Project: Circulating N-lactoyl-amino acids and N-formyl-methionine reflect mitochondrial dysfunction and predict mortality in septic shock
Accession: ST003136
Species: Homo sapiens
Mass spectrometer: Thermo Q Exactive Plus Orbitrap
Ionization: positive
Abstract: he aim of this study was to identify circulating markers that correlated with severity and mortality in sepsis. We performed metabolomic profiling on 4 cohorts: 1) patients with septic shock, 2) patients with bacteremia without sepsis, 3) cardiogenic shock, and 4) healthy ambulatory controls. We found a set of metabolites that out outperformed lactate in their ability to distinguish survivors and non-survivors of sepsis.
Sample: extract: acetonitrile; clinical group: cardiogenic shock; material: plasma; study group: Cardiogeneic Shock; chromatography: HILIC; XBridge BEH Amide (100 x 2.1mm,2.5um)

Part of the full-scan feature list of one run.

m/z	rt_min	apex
124.087	1.40	9.5e7
99.055	1.40	4.8e6
88.076	1.43	3.0e6
118.123	1.43	2.0e6
90.091	1.43	1.8e6
163.133	1.45	3.3e7
646.031	1.45	2.4e7
330.206	1.45	7.3e6
107.070	1.45	4.5e6
180.159	1.45	3.9e6
235.181	1.45	2.7e6
149.023	1.45	1.6e6
584.263	1.45	1.2e6
585.271	1.46	2.3e6
207.159	1.46	2.1e6
581.239	1.46	1.8e6
81.070	1.46	1.4e6
792.589	1.48	5.2e6
832.585	1.48	2.4e6
818.605	1.48	1.9e6
662.026	1.48	1.5e6
782.570	1.50	2.0e8
810.600	1.50	6.5e7
806.569	1.50	4.4e7
808.584	1.50	3.8e7
794.605	1.50	1.7e7
780.554	1.50	1.4e7
768.589	1.50	1.3e7
766.574	1.50	1.2e7
834.600	1.50	1.0e7
836.614	1.50	4.9e6
84.283	1.50	4.9e6
90.065	1.50	3.3e6
820.620	1.50	2.3e6
89.617	1.50	2.3e6
796.583	1.50	2.1e6
89.841	1.50	1.7e6
822.635	1.50	1.6e6
90.176	1.50	1.5e6
86.950	1.52	1.2e7
